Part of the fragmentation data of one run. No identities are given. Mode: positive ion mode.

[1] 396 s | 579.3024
Ion m/z;abundance %
95.0868;10
98.9848;10
109.1032;7
123.1182;6
133.1006;5
135.1187;5
149.1306;5
155.0131;100
163.1521;7
175.1482;7
209.1451;10
245.2323;12
263.2413;38
264.2424;6
317.0625;7
337.2771;30
338.2874;18
346.1138;5
349.1881;6
373.2539;5
393.2214;5
425.2913;7

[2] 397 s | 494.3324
Ion m/z;abundance %
86.0970;3
104.1091;14
125.0022;7
184.0762;100
185.0795;4
258.1146;4
311.2640;6
476.3171;5
494.3313;15

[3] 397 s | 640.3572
Ion m/z;abundance %
106.0672;5
122.0616;11
134.0615;5
140.0729;9
152.0721;22
170.0820;5
188.0944;45
189.0972;4
206.1049;13
220.0407;9
294.0778;9
337.2788;100
338.2819;25
538.3017;12
539.3045;5
556.3132;47
557.3146;14
558.3218;3
586.3258;7
604.3346;9
605.3376;4
640.3572;4

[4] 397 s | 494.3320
Ion m/z;abundance %
104.1079;20
124.9999;7
184.0756;100
185.0788;6
258.1167;5
311.2641;6
476.3310;5
494.3295;27

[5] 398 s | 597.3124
Ion m/z;abundance %
83.0870;3
155.0122;6
173.0198;3
257.2503;3
265.0109;5
283.0236;100
284.0254;6
313.2780;66
314.2761;9
337.2788;35
338.2851;5
357.0621;4
391.2679;3
473.2060;3
595.2949;10

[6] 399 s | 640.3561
Ion m/z;abundance %
122.0618;8
140.0714;12
152.0736;13
170.0839;5
188.0941;38
189.0991;3
206.1055;12
220.0407;6
276.0686;3
294.0784;9
337.2784;100
338.2838;28
339.2840;4
538.2999;13
539.3085;6
556.3123;44
557.3138;15
558.3162;3
586.3247;7
587.3178;2
604.3361;7
640.3535;3

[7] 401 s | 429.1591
Ion m/z;abundance %
119.0877;12
133.0856;16
429.1578;100

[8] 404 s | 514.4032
Ion m/z;abundance %
89.0612;27
109.1042;7
124.9995;17
133.0877;49
171.1740;7
177.1152;15
184.0756;100
215.2059;8
245.2338;7
263.2411;17
327.2060;8
357.1530;8
497.3770;12

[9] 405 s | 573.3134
Ion m/z;abundance %
98.9854;3
155.0125;13
173.0239;3
239.2402;4
261.0411;3
313.2787;100
314.2824;22
315.2852;2
335.0782;3

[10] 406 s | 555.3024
Ion m/z;abundance %
85.1025;3
95.0847;3
98.9852;11
109.1022;2
123.1184;3
133.0856;2
155.0127;100
156.0167;3
173.0238;3
221.2259;3
239.2413;10
313.2793;31
314.2785;6
317.0698;5
393.2458;4
401.3020;2
473.2097;3

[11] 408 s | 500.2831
Ion m/z;abundance %
120.9680;10
145.9995;4
164.0093;3
195.0074;9
199.1711;6
228.9841;2
330.2857;3
337.2126;5
337.2801;26
338.2845;8
359.2624;3
361.2830;6
377.2727;5
439.2269;14
440.2341;4
455.1913;4
457.2401;100
458.2448;28
459.2403;4
473.2038;21
474.2054;7
500.2832;10

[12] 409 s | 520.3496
Ion m/z;abundance %
86.0978;3
104.1083;21
125.0014;6
184.0762;100
185.0794;6
258.1144;3
337.2796;4
502.3386;5
520.3494;24

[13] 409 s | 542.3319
Ion m/z;abundance %
86.0973;4
104.1083;29
146.9835;17
184.0757;3
337.2116;3
337.2797;11
338.2819;4
439.2302;3
473.2082;4
483.2568;100
484.2591;26
485.2641;4
502.3378;5
539.3228;3
539.8258;2
542.3322;16

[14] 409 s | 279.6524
Ion m/z;abundance %
86.0982;13
104.1089;54
112.9927;18
118.9227;8
125.0013;35
131.0027;20
136.9327;27
139.0323;14
149.0147;14
154.9423;18
162.9501;10
163.0175;10
172.9563;24
180.9596;23
184.0757;100
185.0787;7
190.9664;19
198.9709;30
210.9693;10
216.9820;28
228.9832;18
240.1025;7

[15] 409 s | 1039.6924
Ion m/z;abundance %
104.1085;7
184.0760;13
502.3382;4
520.3494;100
521.3528;27
522.3564;5
1039.6930;15

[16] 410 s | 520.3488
Ion m/z;abundance %
86.0978;4
104.1083;21
125.0010;7
184.0759;100
185.0789;6
258.1144;3
337.2796;3
502.3386;4
520.3486;19

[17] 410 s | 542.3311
Ion m/z;abundance %
86.0986;6
104.1089;35
105.1096;2
146.9839;19
164.9952;2
184.0763;10
337.2108;4
337.2805;14
338.2821;4
439.2250;3
473.2051;3
483.2569;100
484.2599;30
485.2597;4
502.3419;3
542.3304;15

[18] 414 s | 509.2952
Ion m/z;abundance %
81.0690;6
86.0970;3
95.0871;7
98.9854;10
104.1084;13
107.0842;6
109.1028;6
121.1005;4
137.1310;3
149.1364;4
155.0117;22
163.1501;5
173.0246;7
184.0758;75
185.0740;4
247.0645;5
258.1165;4
325.2842;4
337.2779;100
338.2841;29
507.3006;3
509.2932;3

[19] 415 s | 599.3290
Ion m/z;abundance %
98.9856;3
155.0125;13
173.0234;3
261.0417;4
265.2574;5
335.0786;3
339.2951;100
340.2982;26
341.3018;3

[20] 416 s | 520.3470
Ion m/z;abundance %
86.0991;3
104.1085;17
125.0010;4
146.9851;5
184.0754;100
185.0784;6
258.1159;6
313.2845;4
337.2779;4
339.2935;14
459.2500;4
502.3371;4
520.3496;20

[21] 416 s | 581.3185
Ion m/z;abundance %
95.0862;5
97.1047;4
98.9853;9
121.1025;6
135.1182;9
149.1358;6
155.0122;100
156.0155;6
247.2420;10
265.2559;23
317.0665;9
339.2931;36
340.2975;11
419.2609;4
578.4028;5

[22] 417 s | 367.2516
Ion m/z;abundance %
365.1115;15
367.2513;100

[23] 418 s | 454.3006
Ion m/z;abundance %
155.0136;4
173.0224;3
239.2419;2
282.2834;15
283.2859;4
313.2789;100
314.2816;20
451.2379;13
452.2416;6

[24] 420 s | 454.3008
Ion m/z;abundance %
95.0852;3
155.0130;3
184.0784;3
282.2807;12
283.2849;4
313.2779;100
314.2854;22
451.2397;55
452.2400;22

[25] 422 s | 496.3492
Ion m/z;abundance %
86.0982;4
104.1083;21
125.0012;7
184.0760;100
185.0790;6
258.1144;3
313.2788;5
478.3377;4
496.3489;19

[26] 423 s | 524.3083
Ion m/z;abundance %
88.0415;4
97.1024;2
98.9851;8
106.0476;2
121.1043;2
135.1186;4
155.0125;12
173.0219;11
184.0763;36
185.0785;4
247.2461;3
265.2579;8
339.2947;100
340.2993;23
341.3024;4
352.2910;14
419.2620;2

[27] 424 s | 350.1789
Ion m/z;abundance %
89.0601;5
123.1156;7
124.1149;48
136.0543;100
138.0506;29
195.1261;4

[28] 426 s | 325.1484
Ion m/z;abundance %
105.0318;6
117.0349;4
129.0718;8
145.0299;7
152.0634;6
165.0704;6
166.0795;6
167.0879;100
168.0907;9
177.0711;22
178.0792;36
179.0883;55
194.0757;13
195.0830;93
196.0850;15
205.0707;41
206.0700;9
223.0783;87
224.0815;9
233.0631;37
251.0748;10
251.1090;10

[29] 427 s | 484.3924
Ion m/z;abundance %
83.0871;3
85.1031;6
89.0612;37
98.9855;7
133.0872;40
141.1671;6
155.0091;5
173.0257;3
177.1154;17
178.1138;4
185.1949;7
229.2189;6
239.2422;6
313.2801;100
314.2839;23
327.2085;9
340.3020;5
383.1667;4
401.1741;5
419.1846;19
437.1957;10
467.3689;5

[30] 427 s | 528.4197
Ion m/z;abundance %
85.1032;11
89.0610;60
133.0872;100
141.1660;12
177.1140;51
185.1941;14
203.0542;5
221.1404;7
229.2170;6
339.2965;5
340.2949;13
363.3153;6
371.2330;15
511.3863;18

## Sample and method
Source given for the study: food metagenome
Instrument: maXis
Sample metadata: setting: liquid; extract: ethanol-water (9:1); material: Infant_formula_NFS; method: C18 reverse phase UHPLC, ESI positive, Bruker maXis impact HD; food category: food_source_plant
Study: GFOP - Food - Beverage - Data set 1
Accession: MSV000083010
